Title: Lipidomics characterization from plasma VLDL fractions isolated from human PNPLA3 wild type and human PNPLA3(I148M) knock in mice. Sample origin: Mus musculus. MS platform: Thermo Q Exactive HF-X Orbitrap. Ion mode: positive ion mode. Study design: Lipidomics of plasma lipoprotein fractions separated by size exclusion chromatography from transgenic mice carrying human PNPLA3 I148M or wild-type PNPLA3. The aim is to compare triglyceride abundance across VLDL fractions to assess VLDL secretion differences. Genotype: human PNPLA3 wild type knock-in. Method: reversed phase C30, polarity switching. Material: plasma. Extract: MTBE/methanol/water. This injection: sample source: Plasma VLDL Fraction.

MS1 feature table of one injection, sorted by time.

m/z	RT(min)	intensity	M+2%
786.6861	15.27	1.0e5	-
219.0859	15.28	1.1e5	-
215.1755	15.28	1.1e5	-
222.1348	15.31	1.5e5	-
333.2397	15.31	1.2e5	-
341.2299	15.31	1.2e5	-
778.5757	15.36	1.5e5	-
275.2774	15.36	1.3e5	-
309.1306	15.36	1.2e5	-
476.3069	15.36	1.2e5	-
344.0472	15.36	1.1e5	-
601.4722	15.37	1.2e5	-
432.2383	15.37	1.0e5	-
668.6176	15.37	1.0e5	-
1008.8673	15.37	1.0e5	-
233.1536	15.39	1.4e5	-
251.1253	15.39	1.3e5	-
335.2191	15.39	1.1e5	-
249.1463	15.39	1.0e5	-
243.0193	15.39	1.0e5	-
221.1012	15.39	1.0e5	-
306.0312	15.40	1.1e5	-
278.1602	15.40	1.0e5	-
378.3212	15.40	1.0e5	-
372.2801	15.42	1.3e5	-
392.2879	15.42	1.1e5	-
561.5722	15.42	1.0e5	-
281.1600	15.43	1.0e5	-
800.6178	15.46	3.3e5	-
605.5986	15.46	1.4e5	-
263.1866	15.46	1.3e5	-
321.2036	15.46	1.0e5	-
220.9346	15.48	1.4e5	-
266.1476	15.48	1.1e5	-
665.5996	15.49	1.1e5	-
270.1559	15.49	1.0e5	-
321.2643	15.51	1.0e5	-
224.9196	15.51	1.0e5	-
210.0985	15.54	1.1e5	-
1072.9426	15.54	1.0e5	-
610.5411	15.55	2.6e5	-
241.0696	15.55	1.2e5	-
245.1361	15.56	1.4e5	-
203.1503	15.56	1.2e5	-
641.5119	15.58	3.3e5	-
1033.8887	15.58	1.9e5	-
1011.9071	15.59	2.6e5	-
228.1168	15.59	1.4e5	-
311.1445	15.59	1.2e5	-
1001.9055	15.59	1.1e5	-
287.1827	15.59	1.1e5	-
248.1870	15.61	1.4e5	-
261.1962	15.61	1.1e5	-
353.2295	15.63	1.1e5	-
785.6535	15.64	2.0e5	-
294.9389	15.64	1.5e5	-
356.9093	15.64	1.3e5	-
717.6146	15.64	1.3e5	-
1012.9102	15.66	1.9e5	-
392.2878	15.66	1.3e5	-
240.1706	15.66	1.1e5	-
429.3188	15.67	1.5e5	-
428.3886	15.67	1.5e5	-
679.6350	15.67	1.4e5	-
267.1569	15.70	1.4e5	-
381.1494	15.70	1.4e5	-
744.6730	15.70	1.3e5	-
207.1492	15.70	1.1e5	-
629.5032	15.71	1.2e5	-
550.6294	15.71	1.1e5	-
264.1811	15.71	1.1e5	-
343.2243	15.73	1.4e5	-
762.6005	15.76	2.8e5	-
659.6300	15.76	2.3e5	-
364.3054	15.76	1.3e5	-
542.4268	15.77	1.4e5	-
340.3322	15.77	1.1e5	-
770.6903	15.77	1.1e5	-
319.2241	15.77	1.0e5	-
641.5983	15.79	3.5e5	-
643.6111	15.79	2.4e5	-
790.5890	15.79	1.5e5	-
226.1743	15.80	5.2e5	-
240.1808	15.80	1.1e5	-
217.1198	15.80	1.0e5	-
621.6294	15.82	2.1e5	-
759.6379	15.82	1.5e5	-
452.3583	15.82	1.4e5	-
730.6591	15.82	1.1e5	-
204.1239	15.82	1.0e5	-
632.5826	15.83	1.3e5	-
266.2226	15.83	1.2e5	-
810.6006	15.83	1.1e5	-
267.1929	15.85	1.3e5	-
430.3641	15.85	1.2e5	-
353.1930	15.85	1.0e5	-
811.6692	15.86	5.1e5	-
258.1561	15.86	1.3e5	-
432.2383	15.86	1.2e5	-
230.1751	15.86	1.2e5	-
293.2087	15.88	1.2e5	-
227.2118	15.88	1.2e5	-
414.2697	15.89	1.3e5	-
266.1474	15.89	1.2e5	-
295.1512	15.89	1.0e5	-
311.1445	15.89	1.0e5	-
346.3331	15.90	2.5e5	-
366.1394	15.90	1.5e5	-
307.2490	15.90	1.3e5	-
747.5230	15.90	1.3e5	-
409.1982	15.90	1.2e5	-
759.6741	15.90	1.1e5	-
246.1203	15.90	1.1e5	-
723.5171	15.90	1.0e5	-
299.2580	15.92	2.9e5	-
570.5474	15.92	2.6e5	-
786.6862	15.92	1.3e5	-
219.0859	15.92	1.1e5	-
245.1361	15.92	1.1e5	-
494.4763	15.92	1.1e5	-
281.1599	15.92	1.1e5	-
1072.9429	15.92	1.1e5	-
475.4625	15.92	1.0e5	-
282.1174	15.93	1.1e5	-
726.6092	15.96	1.7e5	-
337.1379	15.96	1.6e5	-
551.2409	15.96	1.4e5	-
251.2230	15.96	1.4e5	-
987.8933	15.96	1.3e5	-
215.1755	15.96	1.2e5	-
965.9136	15.96	1.0e5	-
564.5364	15.96	1.0e5	-
578.5704	15.98	1.1e5	-
437.1934	15.99	1.2e5	-
251.1253	15.99	1.1e5	-
233.1535	15.99	1.1e5	-
238.1661	15.99	1.0e5	-
578.6602	16.01	1.5e5	-
488.5041	16.01	1.5e5	-
275.1170	16.02	1.3e5	-
212.1757	16.02	1.2e5	-
629.5034	16.02	1.2e5	-
204.1238	16.02	1.0e5	-
321.2036	16.04	1.0e5	-
546.2856	16.05	1.3e5	-
335.2190	16.05	1.2e5	-
221.1012	16.05	1.2e5	-
295.2128	16.07	1.3e5	-
689.6444	16.07	1.2e5	-
785.6536	16.10	2.0e5	-
503.4936	16.11	1.2e5	-
723.5156	16.13	1.5e5	-
229.1047	16.13	1.4e5	-
219.0859	16.13	1.3e5	-
356.9092	16.13	1.1e5	-
221.1012	16.14	1.2e5	-
272.1856	16.14	1.2e5	-
587.5495	16.15	4.7e5	-
885.2684	16.15	2.6e5	71
903.2789	16.15	2.0e5	-
211.0927	16.15	2.0e5	-
381.3404	16.15	1.4e5	-
309.1672	16.15	1.2e5	-
297.2034	16.17	1.9e5	-
601.4722	16.17	1.2e5	-
353.1931	16.17	1.1e5	-
747.5670	16.17	1.1e5	-
535.5024	16.18	1.8e5	-
224.9187	16.18	1.2e5	-
261.1962	16.18	1.1e5	-
364.3056	16.18	1.1e5	-
238.1660	16.18	1.0e5	-
228.1168	16.20	1.2e5	-
266.1384	16.21	1.2e5	-
263.1867	16.21	1.2e5	-
409.1982	16.23	1.1e5	-
366.1394	16.24	1.2e5	-
373.1833	16.24	1.1e5	-
430.3644	16.24	1.0e5	-
505.5095	16.26	4.9e5	-
814.6323	16.26	1.5e5	-
207.1492	16.26	1.1e5	-
302.2335	16.26	1.0e5	-
281.2336	16.26	1.0e5	-
413.3238	16.27	1.2e5	-
496.3850	16.27	1.2e5	-
292.0142	16.27	1.0e5	-
293.2086	16.29	1.1e5	-
987.8940	16.30	1.2e5	-
381.1495	16.30	1.2e5	-
211.1439	16.32	1.3e5	-
295.2127	16.33	1.3e5	-
267.1930	16.33	1.1e5	-
212.1757	16.33	1.0e5	-
240.1808	16.33	1.0e5	-
799.6697	16.35	1.5e5	-
510.4027	16.36	1.1e5	-
278.1601	16.36	1.0e5	-
712.6092	16.37	3.2e5	-
335.2552	16.37	1.1e5	-
